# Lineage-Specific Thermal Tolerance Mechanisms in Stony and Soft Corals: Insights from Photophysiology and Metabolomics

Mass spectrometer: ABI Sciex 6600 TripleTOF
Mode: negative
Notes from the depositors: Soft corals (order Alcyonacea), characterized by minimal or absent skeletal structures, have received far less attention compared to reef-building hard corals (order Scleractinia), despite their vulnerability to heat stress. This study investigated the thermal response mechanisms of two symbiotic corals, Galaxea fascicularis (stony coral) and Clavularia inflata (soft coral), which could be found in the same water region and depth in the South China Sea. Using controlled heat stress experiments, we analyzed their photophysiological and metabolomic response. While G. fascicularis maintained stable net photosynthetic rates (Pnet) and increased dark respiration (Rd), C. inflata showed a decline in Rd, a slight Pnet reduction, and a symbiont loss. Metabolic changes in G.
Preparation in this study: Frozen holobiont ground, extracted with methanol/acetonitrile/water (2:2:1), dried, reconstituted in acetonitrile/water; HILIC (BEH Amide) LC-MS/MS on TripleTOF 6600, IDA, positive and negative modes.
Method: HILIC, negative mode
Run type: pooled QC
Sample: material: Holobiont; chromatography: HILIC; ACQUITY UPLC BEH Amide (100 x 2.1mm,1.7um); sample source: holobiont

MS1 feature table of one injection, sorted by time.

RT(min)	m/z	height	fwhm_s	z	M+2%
3.21	514.321	4.2e3	7	-	-
3.21	148.006	4.1e3	4	-	-
3.21	1089.687	2.9e3	3	-	-
3.21	1082.748	2.9e3	3	-	-
3.21	476.269	2.7e3	7	-	-
3.21	378.127	2.4e3	4	-	-
3.21	300.189	2.2e3	4	-	-
3.22	1002.500	4.0e4	3	1	16
3.22	608.335	2.2e4	3	1	37
3.22	548.320	2.1e4	3	1	-
3.22	624.313	2.1e4	4	1	-
3.22	143.070	1.8e4	4	1	-
3.22	429.267	1.5e4	4	1	-
3.22	300.037	1.1e4	3	-	-
3.22	215.031	1.1e4	10	-	-
3.22	484.310	9.6e3	4	1	-
3.22	933.657	8.9e3	3	-	-
3.22	461.238	6.6e3	5	-	-
3.22	463.250	5.7e3	6	-	-
3.22	528.332	5.7e3	3	-	-
3.22	905.628	5.5e3	3	-	-
3.22	500.301	5.3e3	6	-	-
3.22	364.185	4.9e3	3	-	-
3.22	694.298	4.8e3	6	-	-
3.22	706.303	4.3e3	3	1	-
3.22	564.297	3.8e3	2	-	-
3.22	690.328	3.7e3	3	-	-
3.22	494.284	3.6e3	4	-	-
3.22	161.044	3.5e3	31	-	-
3.22	169.007	3.3e3	4	-	-
3.22	339.165	3.2e3	4	-	-
3.22	654.412	2.8e3	4	-	-
3.23	606.319	9.1e3	4	1	-
3.23	622.296	7.1e3	3	-	-
3.23	546.304	6.9e3	3	-	-
3.23	225.063	4.3e3	3	-	-
3.23	413.238	4.3e3	4	-	-
3.23	323.086	3.6e3	3	-	-
3.23	159.028	3.3e3	6	-	-
3.23	684.421	2.7e3	4	-	-
3.23	991.473	2.5e3	3	-	-
3.23	415.183	2.4e3	6	-	-
3.23	444.285	2.2e3	3	-	-
3.23	346.038	2.2e3	7	-	-
3.23	492.263	2.1e3	6	-	-
3.24	452.309	2.8e4	3	1	-
3.24	450.258	1.0e4	4	1	-
3.24	671.507	7.0e3	4	1	-
3.24	1084.538	6.1e3	5	1	19
3.24	971.493	5.1e3	6	1	-
3.24	1034.490	4.9e3	4	1	22
3.24	283.026	4.0e3	48	1	-
3.24	1018.491	2.9e3	4	-	-
3.24	211.060	2.7e3	30	-	-
3.24	251.050	2.6e3	10	-	-
3.25	468.269	1.8e4	5	1	-
3.25	349.075	1.6e4	3	-	-
3.25	652.364	1.4e4	5	1	20
3.25	116.929	5.8e3	36	-	-
3.25	252.144	3.9e3	6	-	-
3.25	955.497	3.0e3	6	1	-
3.25	299.004	2.5e3	50	-	-
3.25	560.291	2.5e3	6	-	-
3.25	176.970	2.1e3	36	-	-
3.26	657.492	3.1e4	4	1	11
3.26	512.331	2.2e4	4	1	-
3.26	580.304	2.1e4	5	1	27
3.26	520.289	2.0e4	4	1	18
3.26	596.281	1.7e4	4	1	20
3.26	308.147	1.2e4	3	-	-
3.26	877.598	6.7e3	3	1	-
3.26	678.275	5.3e3	4	1	-
3.26	662.297	4.6e3	4	1	42
3.26	536.265	3.9e3	5	-	-
3.26	436.905	3.4e3	5	-	-
3.26	371.142	3.2e3	3	-	-
3.26	496.246	3.0e3	4	-	-
3.26	460.276	2.5e3	3	-	-
3.26	266.149	2.2e3	36	-	-
3.28	306.117	1.6e4	5	1	-
3.28	438.095	9.1e3	5	1	-
3.28	433.241	5.4e3	5	1	-
3.28	411.077	4.3e3	4	1	43
3.30	311.033	3.8e3	4	-	-
3.31	190.034	2.3e4	3	-	-
3.31	309.098	1.9e4	3	1	-
3.31	147.029	9.4e3	9	1	-
3.31	243.195	3.0e3	3	-	-
3.31	160.023	2.8e3	3	-	-
3.31	371.028	2.4e3	7	1	40
3.31	233.153	2.4e3	57	-	-
3.31	128.034	2.2e3	3	-	-
3.32	226.081	9.7e3	6	-	-
3.32	229.018	5.1e3	8	-	-
3.32	761.347	3.1e3	6	-	-
3.32	387.006	2.4e3	9	-	-
3.33	785.389	1.5e4	4	1	11
3.33	725.369	1.1e4	4	1	9
3.33	788.363	4.1e3	6	1	19
3.33	305.018	2.7e3	10	-	-
3.33	241.179	2.4e3	6	-	-
3.34	523.144	4.4e4	9	1	10
3.34	302.025	5.2e3	49	-	-
3.34	157.122	3.4e3	77	-	-
3.34	610.326	2.8e3	4	-	-
3.35	236.066	2.0e4	4	1	-
3.36	227.066	6.6e3	3	-	-
3.36	261.026	5.2e3	4	-	-
3.36	303.022	5.1e3	50	-	-
3.36	471.142	4.0e3	3	1	-
3.36	216.032	3.7e3	4	-	-
3.36	485.045	3.7e3	8	-	-
3.37	343.034	2.6e4	48	-	-
3.37	229.179	1.4e4	4	-	-
3.37	236.990	1.1e4	49	-	-
3.37	327.067	9.9e3	3	1	18
3.37	501.021	3.9e3	35	-	-
3.37	127.050	3.2e3	3	-	-
3.37	465.147	2.6e3	2	-	-
3.37	345.000	2.5e3	4	1	-
3.37	238.988	2.5e3	48	-	-
3.37	201.085	2.3e3	3	-	-
3.37	94.980	2.2e3	3	-	-
3.39	122.024	2.4e4	3	1	-
3.39	264.034	8.0e3	3	1	21
3.39	78.034	7.3e3	3	-	-
3.39	280.011	6.1e3	3	-	-
3.39	173.011	4.3e3	50	-	-
3.39	457.142	4.0e3	7	-	-
3.39	237.991	3.5e3	35	-	-
3.39	346.034	2.8e3	34	-	-
3.39	180.031	2.7e3	7	-	-
3.40	677.364	1.0e4	4	1	-
3.40	325.105	9.8e3	4	1	-
3.40	740.364	3.5e3	6	1	-
3.40	204.026	3.5e3	48	-	-
3.40	303.062	3.0e3	3	-	-
3.41	972.619	6.0e3	5	1	-
3.41	796.369	4.1e3	4	1	25
3.41	745.358	3.8e3	6	1	16
3.41	168.032	2.7e3	3	-	-
3.41	383.102	2.6e3	4	1	-
3.42	713.388	3.0e4	5	-	-
3.42	912.598	2.5e4	4	1	20
3.42	653.369	2.4e4	5	1	9
3.42	716.364	1.3e4	5	1	15
3.42	399.258	1.2e4	5	1	-
3.42	689.343	7.8e3	4	1	35
3.42	108.020	4.9e3	7	-	-
3.42	975.594	3.6e3	3	1	-
3.42	948.571	2.8e3	3	1	41
3.42	231.017	2.2e3	4	-	-
3.44	755.330	1.3e4	4	1	31
3.44	672.327	9.7e3	8	-	-
3.44	707.298	7.1e3	3	1	-
3.44	815.356	5.2e3	4	1	25
3.44	771.307	3.5e3	3	-	-
3.44	417.176	2.3e3	4	-	-
3.44	378.998	2.2e3	43	-	-
3.44	753.315	2.2e3	8	-	-
3.45	651.353	1.5e4	5	1	-
3.45	759.373	1.4e4	5	1	20
3.45	699.354	1.1e4	5	1	27
3.45	672.403	1.1e4	5	-	-
3.45	712.370	8.3e3	5	-	-
3.45	712.325	7.4e3	6	-	-
3.45	762.349	7.1e3	5	1	15
3.45	202.069	6.7e3	3	-	-
3.45	687.329	5.0e3	4	1	-
3.45	715.355	4.5e3	6	-	-
3.45	170.045	4.3e3	3	-	-
3.45	831.325	4.2e3	4	1	21
3.45	719.343	3.6e3	4	1	-
3.45	318.992	3.5e3	28	-	-
3.45	275.087	3.0e3	3	-	-
3.45	267.071	2.3e3	7	-	-
3.46	216.032	1.2e4	3	-	-
3.46	512.330	2.9e3	5	-	-
3.46	199.053	2.7e3	3	-	-
3.47	265.145	1.6e4	36	-	-
3.47	218.005	1.5e4	50	-	-
3.47	241.081	1.5e4	4	1	-
3.47	345.032	9.5e3	48	-	-
3.47	214.070	8.9e3	4	-	-
3.47	649.337	8.0e3	5	1	-
3.47	361.010	8.0e3	48	-	-
3.47	617.197	2.4e3	4	1	-
3.48	304.046	8.6e3	5	1	-
3.48	308.147	3.9e3	7	-	-
3.49	714.392	6.9e3	4	-	-
3.49	685.354	6.2e3	3	1	-
3.49	625.337	4.2e3	4	-	-
3.49	465.206	3.2e3	3	-	-
3.49	584.388	2.2e3	4	-	-
3.50	203.022	3.7e4	59	-	-
3.50	707.342	3.1e4	4	1	-
3.50	731.343	3.1e4	8	1	-
3.50	671.322	2.7e4	8	-	-
3.50	647.322	2.0e4	4	1	-
3.50	301.024	1.5e4	49	-	-
